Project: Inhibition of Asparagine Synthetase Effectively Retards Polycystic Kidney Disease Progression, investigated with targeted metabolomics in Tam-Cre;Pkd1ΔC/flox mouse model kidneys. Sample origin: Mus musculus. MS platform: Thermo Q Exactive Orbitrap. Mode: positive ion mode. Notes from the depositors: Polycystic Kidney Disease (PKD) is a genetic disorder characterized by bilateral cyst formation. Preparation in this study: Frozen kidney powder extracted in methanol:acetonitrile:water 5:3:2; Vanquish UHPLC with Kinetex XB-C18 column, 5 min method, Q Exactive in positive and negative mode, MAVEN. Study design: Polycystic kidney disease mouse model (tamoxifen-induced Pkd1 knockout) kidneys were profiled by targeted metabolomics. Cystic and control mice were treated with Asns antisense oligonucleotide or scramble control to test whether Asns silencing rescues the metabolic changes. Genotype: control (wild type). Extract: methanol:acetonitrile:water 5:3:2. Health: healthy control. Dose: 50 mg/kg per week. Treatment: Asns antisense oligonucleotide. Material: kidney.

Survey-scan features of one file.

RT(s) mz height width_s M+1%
41 257.161 5.5e5 1 -
41 246.145 5.1e5 2 -
41 361.172 5.0e5 1 -
41 345.093 4.9e5 1 -
41 259.165 4.8e5 1 -
41 319.066 4.8e5 1 -
41 152.071 4.8e5 2 -
41 219.097 4.8e5 1 -
41 288.203 4.7e5 1 -
41 203.103 4.6e5 1 -
41 260.160 4.5e5 2 -
41 183.113 4.5e5 1 -
41 176.092 4.4e5 2 -
41 353.112 4.3e5 1 -
41 238.074 4.3e5 1 -
41 664.325 4.2e5 1 94
41 318.166 4.1e5 1 -
41 283.140 4.0e5 2 -
41 148.097 3.9e5 1 -
41 245.113 3.9e5 1 -
41 243.134 3.6e5 1 -
41 112.112 3.6e5 2 -
41 273.144 3.5e5 1 -
41 155.082 3.4e5 1 -
41 249.108 3.4e5 2 -
41 344.134 3.4e5 1 -
41 655.170 3.4e5 1 -
41 222.079 3.4e5 1 -
41 278.572 3.3e5 2 -
41 183.124 3.3e5 1 -
41 381.079 3.2e5 2 -
41 172.060 3.2e5 1 -
41 156.066 3.2e5 2 -
41 289.151 3.1e5 1 -
41 199.071 3.0e5 1 -
41 238.038 3.0e5 1 -
41 224.113 2.9e5 2 -
41 269.150 2.7e5 1 -
41 286.140 2.7e5 1 -
41 256.093 2.6e5 1 -
41 247.166 2.5e5 1 -
41 211.069 2.5e5 1 -
41 321.130 2.4e5 3 -
41 263.087 2.3e5 1 -
41 142.086 2.1e5 1 -
41 238.092 2.1e5 2 -
41 199.108 2.0e5 1 -
41 308.515 2.0e5 1 -
41 303.071 1.6e6 1 -
41 245.077 1.5e6 1 -
41 349.054 1.5e6 1 -
41 134.027 1.4e6 1 -
41 136.076 1.3e6 1 -
41 261.144 1.3e6 1 -
41 123.055 1.3e6 2 -
41 159.149 1.2e6 1 -
41 231.170 9.1e5 1 -
41 87.100 8.6e5 1 -
41 153.041 8.2e5 1 -
41 169.036 7.9e5 1 -
41 308.081 7.3e5 1 -
41 313.139 6.9e5 1 -
41 318.191 6.5e5 1 -
41 227.103 6.0e5 2 -
41 126.091 5.6e5 1 -
41 221.092 5.6e5 1 -
41 170.081 5.5e5 1 -
41 148.043 5.5e5 1 -
41 828.089 5.5e5 1 -
41 147.044 5.4e5 1 -
41 230.990 5.4e5 1 -
41 104.053 5.4e5 2 -
41 262.129 5.2e5 1 -
41 149.060 4.8e5 1 -
41 231.134 4.6e5 1 -
41 195.123 4.6e5 2 -
41 190.107 4.4e5 2 -
41 186.112 4.4e5 2 -
41 162.058 4.3e5 1 -
41 145.050 4.2e5 1 -
41 203.081 4.2e5 2 -
41 154.050 4.1e5 2 -
41 171.113 4.0e5 1 -
41 115.050 3.9e5 1 -
41 251.139 3.8e5 1 -
41 158.081 3.7e5 6 -
41 172.097 3.7e5 2 -
41 114.055 3.6e5 1 -
41 332.134 3.4e5 1 -
41 209.056 3.4e5 1 -
41 154.086 3.2e5 1 -
41 206.047 3.1e5 2 -
41 281.107 3.0e5 1 -
41 294.118 3.0e5 1 -
41 274.092 2.9e5 2 -
41 128.071 2.9e5 2 -
41 181.053 2.9e5 2 -
41 228.069 2.8e5 1 -
41 190.144 2.8e5 1 -
41 325.053 2.7e5 1 -
41 198.076 2.7e5 1 -
41 295.129 2.6e5 2 -
41 131.049 2.4e5 1 -
41 127.039 2.3e5 65 -
41 114.092 2.3e5 2 -
41 122.027 1.9e5 2 -
41 136.062 1.8e5 2 -
42 239.149 1.1e6 4 -
42 250.038 9.3e5 1 -
42 217.105 9.1e5 1 -
42 277.104 4.6e5 3 -
42 264.054 2.1e5 1 -
42 228.050 2.0e5 3 -
42 214.051 4.8e5 1 -
42 231.084 3.1e5 1 -
42 242.100 2.5e5 2 -
42 206.055 2.3e5 2 -
42 285.004 2.3e5 1 -
42 196.060 2.1e5 4 -
42 195.003 1.9e5 4 -
42 305.086 1.4e5 2 -
42 249.156 8.1e5 2 -
42 227.079 2.3e5 1 -
42 290.087 2.2e5 4 -
43 305.157 9.4e5 4 -
43 235.165 6.6e5 2 -
43 284.207 4.4e5 4 -
43 305.077 2.0e5 5 -
43 246.170 9.3e5 4 13
43 175.126 6.1e5 3 -
43 173.021 5.5e5 5 -
43 372.545 1.7e5 6 26
43 325.043 1.6e5 4 -
43 560.079 1.4e5 3 -
44 177.039 1.7e5 5 -
44 255.232 1.2e5 66 -
44 100.076 5.3e5 63 -
44 226.038 1.9e5 3 -
44 328.233 1.3e5 4 -
44 306.160 1.2e5 4 -
44 283.175 6.7e5 5 12
44 239.139 1.7e5 4 -
44 300.202 1.5e5 4 -
45 187.144 2.8e5 5 -
45 349.183 1.8e5 3 -
45 169.061 1.6e5 5 -
45 375.053 1.1e5 5 -
45 153.041 1.6e5 3 -
46 189.087 4.1e5 3 9
46 218.113 1.6e5 3 -
46 327.201 1.6e5 3 -
46 160.060 1.4e5 4 -
46 184.060 3.7e5 3 11
46 206.045 2.7e5 3 -
46 208.064 1.3e5 3 -
46 215.048 4.3e5 4 8
46 230.990 3.5e5 4 -
46 217.118 2.1e5 2 -
46 236.998 4.7e5 3 8
46 252.972 1.5e5 3 -
46 429.025 1.2e5 2 -
47 172.956 1.3e6 6 5
47 448.290 3.4e5 4 24
47 149.940 1.8e5 6 -
47 99.512 5.7e5 1 -
47 113.071 1.1e5 15 -
47 99.014 2.8e5 1 -
48 105.520 1.9e5 5 -
48 110.522 1.4e5 1 -
48 428.037 7.9e5 5 -
48 127.979 2.3e5 3 -
48 90.008 1.3e5 2 -
48 108.015 1.1e5 5 -
49 88.076 2.1e5 4 -
49 182.029 1.3e5 4 -
49 90.008 1.2e5 4 -
49 110.522 1.3e5 4 -
49 261.491 1.1e5 4 -
50 137.988 1.3e5 22 -
51 99.512 1.3e6 6 -
51 190.988 1.8e5 4 -
51 185.983 1.5e5 55 -
51 405.009 1.9e5 9 -
51 205.126 1.7e5 2 -
51 608.089 4.3e5 7 19
51 189.087 3.5e5 2 -
51 222.112 1.6e5 8 -
51 211.069 1.5e5 4 -
51 224.128 1.2e5 4 -
52 169.036 3.2e5 2 -
52 308.091 5.6e5 2 -
52 113.035 1.4e5 3 -
52 333.140 1.4e5 2 -
52 148.043 1.2e6 2 -
52 133.032 3.7e5 2 -
52 166.072 3.1e5 2 -
52 104.053 1.9e5 1 -
52 438.981 2.0e6 2 15
52 437.973 1.5e6 2 -
52 137.046 1.1e6 2 -
